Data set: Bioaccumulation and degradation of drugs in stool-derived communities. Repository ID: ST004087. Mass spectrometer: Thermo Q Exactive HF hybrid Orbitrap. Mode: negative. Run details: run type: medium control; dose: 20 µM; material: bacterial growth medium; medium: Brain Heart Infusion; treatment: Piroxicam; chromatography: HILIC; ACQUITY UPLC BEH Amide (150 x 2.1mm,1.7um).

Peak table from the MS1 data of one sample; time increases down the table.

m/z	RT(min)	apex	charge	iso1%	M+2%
129.032	2.58	1.0e6	-	-	-
249.091	2.58	9.2e5	-	-	-
144.029	2.58	9.1e5	-	-	-
132.029	2.58	8.7e5	-	-	-
217.030	2.58	8.2e5	-	-	-
332.183	2.58	5.8e5	-	-	-
371.266	2.58	5.4e5	-	-	-
128.443	2.58	5.1e5	-	-	-
201.051	2.58	5.0e5	-	-	-
329.109	2.58	4.6e5	-	-	-
176.056	2.58	4.4e5	-	-	-
202.108	2.58	4.3e5	-	-	-
114.055	2.58	4.1e5	-	-	-
443.179	2.58	3.8e5	-	-	-
341.183	2.58	3.5e5	-	-	-
369.214	2.58	3.3e5	-	-	-
126.019	2.58	3.2e5	-	-	-
217.083	2.58	3.1e5	-	-	-
200.056	2.58	3.0e5	-	-	-
171.040	2.58	2.9e5	-	-	-
357.214	2.58	2.6e5	-	-	-
327.131	2.58	2.4e5	-	-	-
393.188	2.58	2.1e5	-	-	-
355.199	2.58	1.8e5	-	-	-
328.115	2.59	1.5e6	-	-	-
293.115	2.59	1.5e6	-	-	-
177.040	2.59	1.4e6	-	-	-
344.183	2.59	1.4e6	-	-	-
251.104	2.59	1.3e6	-	-	-
115.003	2.59	1.2e6	-	-	-
279.099	2.59	1.1e6	-	-	-
131.034	2.59	9.2e5	-	-	-
331.171	2.59	4.7e5	-	-	-
242.078	2.59	4.5e5	-	-	-
246.062	2.59	4.4e5	-	-	-
271.991	2.59	4.2e5	-	-	-
264.110	2.59	3.8e5	-	-	-
95.013	2.59	3.3e5	-	-	-
61.987	2.59	2.9e5	-	-	-
117.928	2.59	2.8e5	-	-	-
352.151	2.59	2.6e5	-	-	-
72.992	2.59	2.4e5	-	-	-
125.024	2.59	2.3e5	-	-	-
258.074	2.59	2.2e5	-	-	-
115.039	2.59	2.1e5	-	-	-
413.205	2.59	1.9e5	-	-	-
129.018	2.59	1.6e6	-	-	-
440.252	2.59	1.5e6	1	18	-
85.028	2.59	1.4e6	-	-	-
682.380	2.59	1.2e6	1	43	-
354.131	2.59	1.0e6	-	-	-
583.311	2.59	9.5e5	1	26	-
112.011	2.59	9.3e5	-	-	-
191.763	2.59	6.8e5	-	-	-
190.280	2.59	6.5e5	-	-	-
259.007	2.59	5.0e5	-	-	-
439.221	2.59	3.7e5	-	-	-
111.029	2.59	3.3e5	-	-	-
445.231	2.59	2.6e5	-	-	-
217.113	2.59	2.4e5	-	-	-
98.024	2.59	2.4e5	-	-	-
205.065	2.60	9.3e5	-	-	-
666.348	2.60	8.9e5	1	59	-
280.989	2.60	4.6e5	-	-	-
275.089	2.60	4.2e5	-	-	-
405.029	2.60	3.5e5	-	-	-
110.986	2.60	2.7e5	-	-	-
142.050	2.60	2.7e5	-	-	-
640.332	2.61	1.0e6	-	-	-
774.333	2.61	6.0e5	-	-	-
228.062	2.61	4.7e5	-	-	-
132.066	2.61	3.8e5	-	-	-
447.192	2.61	1.0e6	1	23	-
302.172	2.61	9.6e5	-	-	-
704.310	2.61	6.1e5	-	-	-
353.157	2.61	6.1e5	-	-	-
292.131	2.61	5.0e5	-	-	-
435.200	2.61	4.9e5	-	-	-
335.146	2.61	4.1e5	-	-	-
343.199	2.61	2.7e5	-	-	-
174.090	2.61	1.3e5	-	-	-
188.092	2.62	1.3e6	-	-	-
576.235	2.62	7.6e5	-	-	-
121.029	2.62	4.2e5	-	-	-
104.034	2.62	3.9e5	-	-	-
286.104	2.62	3.8e5	-	-	-
159.040	2.62	3.3e5	-	-	-
314.993	2.62	3.1e5	-	-	-
129.102	2.62	2.9e5	-	-	-
407.167	2.62	2.4e5	-	-	-
415.220	2.62	2.0e5	-	-	-
60.765	2.62	1.4e5	-	-	-
431.142	2.63	1.0e6	-	-	-
475.205	2.63	8.2e5	-	-	-
351.105	2.63	6.0e5	-	-	-
329.060	2.63	5.2e5	-	-	-
261.073	2.63	4.3e5	-	-	-
459.137	2.63	3.7e5	-	-	-
64.783	2.63	3.1e5	-	-	-
245.078	2.63	3.0e5	-	-	-
373.123	2.63	2.9e5	-	-	-
327.118	2.63	2.7e5	-	-	-
64.782	2.63	2.4e5	-	-	-
141.066	2.63	2.3e5	-	-	-
283.055	2.63	2.2e5	-	-	-
153.066	2.63	1.7e5	-	-	-
154.998	2.63	1.6e5	-	-	-
312.120	2.63	1.4e5	-	-	-
854.429	2.63	4.1e5	-	-	-
433.194	2.63	3.9e5	-	-	-
250.094	2.63	3.3e5	-	-	-
71.013	2.63	3.2e5	-	-	-
406.183	2.63	2.6e5	-	-	-
359.055	2.63	1.8e5	-	-	-
365.157	2.63	1.6e5	-	-	-
275.071	2.64	7.1e5	-	-	-
331.113	2.64	5.4e5	-	-	-
435.246	2.64	4.3e5	-	-	-
242.126	2.64	4.2e5	-	-	-
277.123	2.64	3.1e5	-	-	-
327.168	2.64	2.4e5	-	-	-
474.221	2.64	1.7e5	-	-	-
327.131	2.64	1.6e5	-	-	-
412.220	2.65	1.4e6	1	19	-
355.199	2.65	7.5e5	-	-	-
191.036	2.65	4.2e5	-	-	-
439.194	2.65	3.5e5	-	-	-
163.024	2.65	2.9e5	-	-	-
505.198	2.65	2.4e5	-	-	-
289.160	2.65	2.4e5	-	-	-
187.072	2.65	2.4e5	-	-	-
364.199	2.65	2.1e5	-	-	-
315.093	2.65	1.2e6	-	-	-
209.066	2.65	8.6e5	-	-	-
436.157	2.65	8.4e5	-	-	-
395.131	2.65	7.6e5	-	-	-
545.237	2.65	2.6e5	-	-	-
202.035	2.65	2.2e5	-	-	-
372.139	2.65	1.8e5	-	-	-
389.205	2.65	1.3e5	-	-	-
156.066	2.66	1.3e6	-	-	-
281.114	2.66	1.2e6	-	-	-
438.209	2.66	1.1e6	-	-	-
387.061	2.66	8.7e5	-	-	-
383.168	2.66	8.1e5	-	-	-
354.141	2.66	7.4e5	-	-	-
130.061	2.66	7.3e5	-	-	-
131.034	2.66	5.6e5	-	-	-
314.100	2.66	3.8e5	-	-	-
353.049	2.66	3.6e5	-	-	-
310.097	2.66	3.2e5	-	-	-
171.040	2.66	3.1e5	-	-	-
202.072	2.66	2.9e5	-	-	-
247.043	2.66	2.8e5	-	-	-
443.215	2.66	2.8e5	-	-	-
218.103	2.66	2.6e5	-	-	-
468.219	2.66	2.5e5	-	-	-
401.204	2.66	2.4e5	-	-	-
215.114	2.66	2.3e5	-	-	-
219.051	2.66	2.1e5	-	-	-
276.073	2.66	1.8e5	-	-	-
429.163	2.66	1.5e5	-	-	-
360.178	2.67	1.5e6	-	-	-
227.103	2.67	1.5e6	-	-	-
316.115	2.67	1.4e6	-	-	-
278.981	2.67	1.2e6	-	-	-
229.046	2.67	1.1e6	-	-	-
348.124	2.67	1.1e6	-	-	-
330.077	2.67	1.0e6	-	-	-
626.298	2.67	9.3e5	1	37	-
196.072	2.67	8.7e5	-	-	-
262.087	2.67	8.7e5	-	-	-
332.183	2.67	7.3e5	-	-	-
410.131	2.67	7.3e5	-	-	-
329.183	2.67	7.2e5	-	-	-
265.094	2.67	6.5e5	-	-	-
458.189	2.67	4.5e5	-	-	-
454.205	2.67	4.3e5	-	-	-
431.215	2.67	4.1e5	-	-	-
105.018	2.67	4.1e5	-	-	-
283.152	2.67	4.0e5	-	-	-
284.045	2.67	3.9e5	-	-	-
131.045	2.67	3.5e5	-	-	-
89.779	2.67	3.4e5	-	-	-
410.178	2.67	3.1e5	-	-	-
272.089	2.67	3.0e5	-	-	-
269.051	2.67	2.7e5	-	-	-
261.979	2.67	2.6e5	-	-	-
456.247	2.67	2.0e5	-	-	-
278.125	2.67	1.5e6	-	-	-
504.148	2.67	1.3e6	1	24	-
424.194	2.67	1.3e6	1	21	-
525.231	2.67	1.2e6	-	-	-
279.099	2.67	1.1e6	-	-	-
560.240	2.67	1.0e6	-	-	-
155.046	2.67	9.2e5	-	-	-
470.152	2.67	8.1e5	-	-	-
130.050	2.67	7.6e5	-	-	-
187.941	2.67	7.2e5	-	-	-
371.266	2.67	6.5e5	-	-	-
